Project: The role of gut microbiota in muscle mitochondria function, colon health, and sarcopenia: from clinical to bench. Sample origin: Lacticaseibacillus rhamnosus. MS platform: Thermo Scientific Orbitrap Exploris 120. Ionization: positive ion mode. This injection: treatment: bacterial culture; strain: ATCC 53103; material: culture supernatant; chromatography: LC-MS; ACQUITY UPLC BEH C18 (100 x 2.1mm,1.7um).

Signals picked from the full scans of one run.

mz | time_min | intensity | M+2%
1132.8 | 0.29 | 8.5e6 | -
663.5 | 0.30 | 9.2e7 | -
664.0 | 0.30 | 7.7e7 | -
641.5 | 0.30 | 7.2e7 | -
642.0 | 0.30 | 5.8e7 | -
619.4 | 0.30 | 2.7e7 | -
671.5 | 0.30 | 2.6e7 | -
650.5 | 0.30 | 2.4e7 | -
649.5 | 0.30 | 2.4e7 | -
619.9 | 0.30 | 2.1e7 | -
662.5 | 0.30 | 2.0e7 | -
684.5 | 0.30 | 2.0e7 | -
672.0 | 0.30 | 2.0e7 | -
650.0 | 0.30 | 1.8e7 | -
628.5 | 0.30 | 1.7e7 | -
627.5 | 0.30 | 1.6e7 | -
685.0 | 0.30 | 1.5e7 | -
636.5 | 0.30 | 1.3e7 | -
651.0 | 0.30 | 1.3e7 | -
658.5 | 0.30 | 1.3e7 | -
640.5 | 0.30 | 1.3e7 | -
629.0 | 0.30 | 1.2e7 | -
628.0 | 0.30 | 1.2e7 | -
614.5 | 0.30 | 1.1e7 | -
1048.8 | 0.30 | 1.0e7 | -
1092.8 | 0.30 | 9.7e6 | -
636.9 | 0.30 | 9.5e6 | -
685.5 | 0.31 | 1.0e8 | 17
686.0 | 0.31 | 8.6e7 | 17
707.5 | 0.31 | 8.5e7 | 13
708.0 | 0.31 | 7.2e7 | -
729.5 | 0.31 | 6.1e7 | -
730.0 | 0.31 | 4.7e7 | -
751.5 | 0.31 | 2.8e7 | -
694.5 | 0.31 | 2.6e7 | -
621.5 | 0.31 | 2.6e7 | -
672.5 | 0.31 | 2.5e7 | -
693.5 | 0.31 | 2.3e7 | -
622.0 | 0.31 | 2.1e7 | -
715.5 | 0.31 | 2.0e7 | -
